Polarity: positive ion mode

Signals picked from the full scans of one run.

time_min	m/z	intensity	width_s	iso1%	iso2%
17.22	648.641	5.4e1	5	-	-
17.22	575.522	3.8e1	5	-	-
17.22	534.501	3.7e1	14	-	-
17.22	512.527	3.4e1	4	-	-
17.22	722.525	3.4e1	4	-	-
17.22	487.367	3.1e1	3	-	-
17.22	625.640	3.0e1	5	-	-
17.22	523.493	3.0e1	9	-	-
17.22	597.614	2.9e1	7	-	-
17.22	452.409	2.6e1	8	-	-
17.22	531.481	1.8e1	5	-	-
17.22	478.440	1.5e1	5	-	-
17.23	638.663	4.3e1	6	-	-
17.23	686.649	4.1e1	5	-	-
17.23	548.521	3.5e1	6	-	-
17.23	665.672	3.0e1	5	-	-
17.23	543.451	2.7e1	7	-	-
17.23	804.558	2.2e1	5	-	-
17.23	540.551	5.1e1	13	-	-
17.23	705.549	3.4e1	3	-	-
17.23	611.619	3.3e1	6	-	-
17.23	406.332	2.8e1	7	-	-
17.23	687.662	2.3e1	6	-	-
17.23	408.368	1.5e1	5	-	-
17.24	636.646	6.0e1	13	-	-
17.24	674.671	3.7e1	5	-	-
17.24	419.320	3.6e1	5	-	-
17.24	853.458	3.1e1	3	-	-
17.24	539.536	2.9e1	9	-	-
17.24	571.487	2.6e1	8	-	-
17.24	273.173	2.5e1	3	-	-
17.24	493.460	1.3e1	4	-	-
17.25	582.592	6.5e1	8	-	-
17.25	441.311	3.7e1	4	-	-
17.25	651.668	3.0e1	12	-	-
17.25	625.661	2.6e1	13	-	-
17.25	583.607	2.5e1	5	-	-
17.25	585.517	2.3e1	8	-	-
17.25	716.719	2.2e1	4	-	-
17.26	593.584	3.9e1	4	-	-
17.26	103.959	2.6e1	25	-	-
17.26	714.700	2.1e1	7	-	-
17.26	124.090	1.4e1	8	-	-
17.27	644.612	4.9e1	21	-	-
17.27	688.677	4.6e1	7	-	-
17.27	626.560	2.9e1	5	-	-
17.27	512.520	2.8e1	8	-	-
17.27	670.622	2.8e1	6	-	-
17.27	684.636	2.6e1	5	-	-
17.27	720.572	1.6e1	5	-	-
17.27	479.432	1.4e1	5	-	-
17.28	549.514	4.2e1	18	-	-
17.28	647.630	3.8e1	8	-	-
17.28	589.544	3.4e1	11	-	-
17.28	691.516	3.2e1	4	-	-
17.28	498.505	2.1e1	7	-	-
17.28	686.208	2.0e1	4	-	-
17.28	590.566	5.8e1	8	60	-
17.28	554.566	5.2e1	12	-	-
17.28	662.666	5.2e1	8	-	-
17.28	443.339	4.1e1	11	-	-
17.28	441.306	3.7e1	5	-	-
17.28	510.505	3.6e1	12	-	-
17.28	796.601	3.5e1	7	-	-
17.28	560.513	3.5e1	9	-	-
17.28	718.719	2.4e1	6	-	-
17.28	526.433	2.3e1	5	-	-
17.28	583.484	1.5e1	7	-	-
17.28	331.218	1.4e1	4	-	-
17.29	536.521	5.1e1	8	-	-
17.29	614.549	4.7e1	7	-	-
17.29	960.581	4.4e1	3	-	-
17.29	642.590	3.6e1	4	-	-
17.29	635.636	3.6e1	6	-	-
17.29	698.230	2.5e1	5	-	-
17.29	494.470	2.2e1	4	-	-
17.29	466.429	2.2e1	3	-	-
17.29	505.441	2.2e1	7	-	-
17.29	641.607	2.1e1	5	-	-
17.29	366.329	1.8e1	4	-	-
17.29	509.493	1.6e1	5	-	-
17.29	484.386	1.6e1	5	-	-
17.30	616.586	5.1e1	3	-	-
17.30	663.659	3.6e1	3	-	-
17.30	597.610	3.1e1	6	-	-
17.30	542.569	2.5e1	6	-	-
17.30	498.498	2.4e1	6	-	-
17.30	112.088	2.1e1	5	-	-
17.30	668.615	1.9e1	4	-	-
17.30	626.664	1.7e1	4	-	-
17.30	700.225	1.6e1	4	-	-
17.31	632.616	6.1e1	11	-	-
17.31	562.539	5.8e1	5	-	-
17.31	638.653	4.3e1	6	-	-
17.31	413.279	3.8e1	6	-	-
17.31	595.598	3.5e1	5	-	-
17.31	698.654	3.3e1	5	-	-
17.31	473.350	2.0e1	7	-	-
17.32	554.563	4.9e1	3	-	-
17.32	678.686	4.2e1	13	-	-
17.32	468.402	2.4e1	4	-	-
17.32	882.529	2.1e1	5	-	-
17.32	158.969	2.0e1	10	-	-
17.33	648.643	6.1e1	6	-	-
17.33	709.499	5.7e1	2	-	-
17.33	568.582	5.1e1	12	-	-
17.33	628.581	3.8e1	11	-	-
17.33	445.316	3.2e1	12	-	-
17.33	487.367	3.1e1	5	-	-
17.33	583.603	2.8e1	4	-	-
17.33	937.597	2.5e1	5	-	-
17.33	492.457	1.8e1	5	-	-
17.33	731.446	1.7e1	3	-	-
17.34	603.561	3.8e1	22	-	-
17.34	640.591	3.7e1	6	-	-
17.34	719.542	3.1e1	8	-	-
17.34	637.655	3.0e1	8	-	-
17.34	670.619	2.9e1	4	-	-
17.34	585.494	2.2e1	5	-	-
17.34	653.680	2.1e1	4	-	-
17.34	584.625	1.9e1	5	-	-
17.34	585.613	1.3e1	8	-	-
17.34	791.523	5.7e1	4	53	-
17.34	616.574	4.9e1	8	-	-
17.34	638.655	4.9e1	15	-	-
17.34	674.658	4.5e1	6	-	-
17.34	548.513	4.4e1	5	-	-
17.34	621.613	4.0e1	8	-	-
17.34	577.545	3.5e1	4	-	-
17.34	535.499	3.1e1	16	-	-
17.34	645.609	3.1e1	5	-	-
17.34	611.637	2.9e1	9	-	-
17.34	587.532	2.8e1	16	-	-
17.34	521.487	2.1e1	6	-	-
17.34	557.469	1.9e1	11	-	-
17.34	366.323	1.7e1	5	-	-
17.35	602.573	4.8e1	11	-	-
17.35	406.339	2.7e1	5	-	-
17.35	569.584	2.5e1	10	-	-
17.35	511.505	2.1e1	4	-	-
17.35	790.595	1.8e1	2	-	-
17.35	685.629	1.7e1	3	-	-
17.35	798.620	1.5e1	3	-	-
17.36	624.646	5.1e1	8	-	-
17.36	664.674	4.4e1	8	-	-
17.36	565.550	3.9e1	5	-	-
17.36	934.633	3.6e1	3	-	-
17.36	628.567	3.6e1	3	-	-
17.36	553.545	3.5e1	3	-	-
17.36	702.694	3.1e1	9	-	-
17.36	716.700	2.8e1	3	-	-
17.36	657.621	2.3e1	5	-	-
17.36	518.467	2.2e1	7	-	-
17.36	528.560	1.7e1	5	-	-
17.37	650.650	4.9e1	6	-	-
17.37	605.586	4.7e1	9	-	-
17.37	524.525	4.1e1	12	-	-
17.37	751.519	3.8e1	5	-	-
17.37	112.092	2.7e1	6	-	-
17.37	687.667	2.0e1	4	-	-
17.37	466.426	1.6e1	4	-	-
17.38	564.557	6.1e1	6	-	-
17.38	940.609	5.0e1	14	-	-
17.38	663.470	4.5e1	5	-	-
17.38	672.637	3.8e1	6	-	-
17.38	561.517	3.4e1	2	-	-
17.38	599.526	3.1e1	6	-	-
17.38	701.583	1.7e1	4	-	-
17.39	546.501	3.8e1	11	-	-
17.39	406.331	3.4e1	5	-	-
17.39	675.641	2.9e1	4	-	-
17.39	556.584	2.6e1	13	-	-
17.39	647.651	2.1e1	6	-	-
17.39	694.736	1.8e1	4	-	-
17.39	393.312	1.7e1	4	-	-
17.39	560.523	4.5e1	19	-	-
17.39	600.550	4.4e1	13	-	-
17.39	574.539	4.2e1	11	-	-
17.39	534.507	3.4e1	7	-	-
17.39	575.532	3.4e1	11	-	-
17.39	623.636	3.3e1	2	-	-
17.39	661.646	3.1e1	9	-	-
17.39	313.246	2.6e1	8	-	-
17.39	941.626	2.5e1	5	-	-
17.39	506.474	2.2e1	14	-	-
17.39	677.676	1.9e1	3	-	-
17.39	853.458	1.5e1	5	-	-
17.39	341.273	1.5e1	4	-	-
17.40	596.614	6.1e1	16	-	-
17.40	562.544	4.9e1	4	-	-
17.40	630.602	4.6e1	13	-	-
17.40	690.692	4.2e1	7	-	-
17.40	609.614	4.1e1	16	-	-
17.40	563.530	3.6e1	5	-	-
17.40	692.703	3.5e1	12	-	-
17.40	663.665	3.4e1	4	-	-
17.40	600.543	3.4e1	9	-	-
17.41	182.193	5.4e1	10	-	-
17.41	588.548	4.9e1	22	-	-
17.41	581.590	4.0e1	3	-	-
17.41	508.483	3.5e1	17	-	-
17.41	520.485	3.0e1	11	-	-
17.41	617.583	2.8e1	5	-	-
17.41	569.593	2.6e1	5	-	-
17.41	273.170	2.3e1	3	-	-
17.41	473.356	2.0e1	10	-	-
17.41	129.988	1.9e1	4	-	-
17.41	732.739	1.9e1	6	-	-
17.42	610.631	5.7e1	4	-	-
17.42	708.513	4.9e1	12	-	-
17.42	553.556	3.7e1	26	-	-
17.42	401.288	3.6e1	7	-	-
17.42	510.506	3.4e1	3	-	-
17.42	573.513	3.3e1	6	-	-
17.42	571.481	3.1e1	5	-	-
17.42	635.630	3.1e1	6	-	-
17.42	682.635	3.0e1	5	-	-
17.42	712.678	2.3e1	4	-	-
17.42	494.457	2.3e1	3	-	-
17.42	528.434	2.0e1	4	-	-
17.42	136.028	1.5e1	6	-	-
17.42	358.266	1.4e1	6	-	-
17.43	660.645	5.6e1	38	-	-
17.43	674.655	5.2e1	13	-	-
17.43	623.617	3.6e1	4	-	-
17.43	551.527	3.4e1	9	-	-
17.43	619.604	3.3e1	11	-	-
17.43	585.509	2.9e1	4	-	-
17.43	539.544	2.7e1	5	-	-
17.43	570.599	2.6e1	9	-	-
17.43	935.653	2.1e1	5	-	-
17.43	720.734	1.8e1	8	-	-
17.43	111.021	1.3e1	6	-	-
17.44	576.558	5.4e1	11	-	-
17.44	602.562	5.0e1	18	-	-
17.44	562.527	4.6e1	6	-	-
17.44	577.536	3.4e1	7	-	-
17.44	677.660	2.4e1	2	-	-
17.44	484.505	1.9e1	4	-	-
17.44	609.479	1.8e1	4	-	-
17.45	632.606	6.0e1	5	-	-
17.45	859.611	4.6e1	4	-	-
17.45	882.502	3.5e1	5	-	-
17.45	751.532	3.2e1	7	-	-
17.45	506.466	2.4e1	5	-	-
17.45	734.766	2.3e1	4	-	-
17.45	965.426	2.0e1	3	-	-
17.45	686.456	5.6e1	6	-	-
17.45	616.586	4.5e1	8	-	-
17.45	780.534	4.4e1	3	-	-
17.45	644.602	4.2e1	4	-	-
17.45	828.518	4.1e1	3	-	-
17.45	593.572	3.8e1	4	-	-
17.45	905.537	3.6e1	4	-	-
17.45	708.393	3.2e1	3	-	-
17.45	745.414	2.9e1	2	-	-
17.45	740.512	2.8e1	6	-	-
17.45	112.088	1.8e1	6	-	-
17.45	514.530	1.4e1	8	-	-
17.46	646.629	5.5e1	10	-	-
17.46	805.479	5.5e1	3	-	-
17.46	843.543	4.7e1	2	-	-
17.46	605.574	4.3e1	9	-	-
17.46	651.657	3.1e1	7	-	-
17.46	489.357	3.1e1	4	-	-
17.46	881.504	2.7e1	4	-	-
17.46	616.480	2.5e1	3	-	-
17.46	555.573	2.5e1	12	-	-
17.46	505.445	2.0e1	5	-	-
17.47	672.649	4.0e1	11	-	-
17.47	633.604	3.4e1	4	-	-
17.47	572.512	2.9e1	6	-	-
17.47	645.620	2.6e1	5	-	-
17.47	547.489	2.3e1	3	-	-
17.47	102.091	1.8e1	15	-	-
17.48	634.624	6.0e1	5	-	-
17.48	658.633	4.2e1	9	-	-
17.48	401.296	3.7e1	18	-	-
17.48	589.562	3.3e1	3	-	-
17.48	642.593	3.0e1	13	-	-
17.48	539.529	2.9e1	9	-	-
17.48	496.488	2.4e1	3	-	-
17.48	791.568	2.1e1	3	-	-
17.49	562.536	4.8e1	6	-	-
17.49	658.626	4.3e1	14	-	-
17.49	548.510	3.9e1	6	-	-
17.49	647.623	3.6e1	7	-	-
17.49	693.708	1.8e1	4	-	-
17.49	871.495	1.7e1	4	-	-
17.50	552.543	6.2e1	6	-	-
17.50	661.476	5.0e1	3	64	83
17.50	523.496	2.8e1	7	-	-
17.50	533.487	2.7e1	12	-	-
17.50	960.574	2.3e1	4	-	-
17.50	541.552	2.3e1	8	-	-
17.50	528.418	2.0e1	4	-	-
17.50	568.574	4.9e1	5	-	-
17.50	574.526	4.4e1	15	-	-
17.50	581.591	3.4e1	4	-	-
17.50	597.624	2.9e1	13	-	-
17.50	457.347	1.8e1	6	-	-
17.50	935.620	1.7e1	6	-	-
17.51	662.662	5.6e1	14	-	-
17.51	484.397	1.8e1	5	-	-
17.52	536.517	4.8e1	11	-	-
17.52	385.291	3.0e1	7	-	-
17.52	406.337	2.6e1	8	-	-
17.52	587.523	2.3e1	3	-	-
17.52	626.553	1.8e1	5	-	-
17.52	639.673	1.7e1	4	-	-
17.53	632.615	6.1e1	7	50	-
17.53	590.571	5.4e1	12	-	-
17.53	664.674	4.5e1	4	-	-
17.53	595.603	4.5e1	15	-	-
17.53	621.622	3.5e1	3	-	-
17.53	520.493	3.4e1	7	-	-
17.53	635.639	3.0e1	5	-	-
17.53	586.540	2.8e1	5	-	-
17.53	677.673	2.4e1	5	-	-
17.53	513.418	2.3e1	5	-	-
17.53	682.643	2.1e1	4	-	-
17.53	261.135	1.4e1	4	-	-
17.54	548.518	4.4e1	12	-	-
17.54	551.536	4.3e1	15	-	-
17.54	593.580	3.9e1	4	-	-
17.54	557.461	3.9e1	8	-	-
17.54	563.540	3.7e1	7	-	-
17.54	603.560	3.6e1	12	-	-
17.54	579.560	3.5e1	5	-	-
17.54	561.520	3.0e1	3	-	-
17.54	532.487	2.8e1	15	-	-
17.54	934.641	2.7e1	3	-	-
17.54	555.564	2.7e1	4	-	-
17.54	643.593	2.6e1	5	-	-
17.54	527.542	2.0e1	6	-	-
17.54	705.544	1.6e1	3	-	-
17.54	124.091	1.4e1	4	-	-
17.54	530.470	1.4e1	2	-	-
17.55	635.625	4.3e1	5	-	-
17.55	628.585	2.6e1	3	-	-
17.55	599.515	2.5e1	3	-	-
17.55	751.523	2.4e1	7	-	-
17.55	672.537	2.1e1	4	-	-
17.55	718.714	2.0e1	5	-	-
17.56	596.607	5.5e1	3	-	-
17.56	631.589	4.5e1	7	-	-
17.56	616.575	4.2e1	5	-	-
17.56	605.586	4.2e1	5	-	-
17.56	601.528	3.7e1	4	-	-
17.56	565.545	3.6e1	4	-	-
17.56	512.512	2.5e1	4	-	-
17.56	701.683	1.5e1	4	-	-
17.56	650.664	5.6e1	7	-	-
17.56	182.196	4.7e1	4	-	-
17.56	526.527	4.3e1	6	-	-
17.56	645.608	3.0e1	3	-	-
17.56	623.632	3.0e1	6	-	-
17.56	593.592	2.9e1	5	-	-
17.56	629.577	2.5e1	6	-	-
17.56	733.563	2.2e1	4	-	-
17.56	556.472	2.0e1	3	-	-
17.57	564.542	5.6e1	3	-	-
17.57	102.130	3.9e1	38	-	-
17.57	535.497	3.4e1	6	-	-
17.57	665.661	2.4e1	3	-	-
17.57	706.730	2.4e1	6	-	-
17.57	498.500	2.4e1	4	-	-
17.57	694.732	1.7e1	5	-	-
17.57	504.444	1.6e1	5	-	-
17.58	652.686	4.3e1	3	-	-
17.58	443.336	3.6e1	8	-	-
17.58	670.622	3.2e1	3	-	-
17.58	385.300	2.9e1	7	-	-
17.58	611.634	2.9e1	5	-	-
17.58	489.339	2.7e1	4	-	-
17.58	627.558	2.2e1	5	-	-
17.59	357.266	3.8e1	6	-	-
17.59	512.531	2.1e1	6	-	-
17.59	667.696	1.7e1	3	-	-
17.59	486.260	1.3e1	3	-	-
17.60	636.640	6.1e1	6	-	-
17.60	604.589	6.0e1	5	-	-
17.60	496.486	2.3e1	7	-	-
17.60	371.282	2.2e1	5	-	-
17.61	401.291	4.5e1	11	-	-
17.61	538.544	4.0e1	2	-	-
17.61	961.609	2.3e1	5	-	-
17.61	190.995	2.1e1	3	-	-
17.61	664.677	4.6e1	6	-	-
17.61	129.992	3.5e1	11	-	-
17.61	521.491	2.5e1	8	-	-
17.61	599.525	2.3e1	3	-	-
17.61	960.607	1.9e1	4	-	-
17.62	265.970	5.3e1	8	-	-
17.62	750.545	3.5e1	14	-	-
17.62	581.583	3.3e1	7	-	-
17.62	627.574	2.4e1	6	-	-
17.62	341.271	2.2e1	7	-	-
17.62	406.332	2.2e1	6	-	-
17.63	158.968	4.3e1	6	-	-
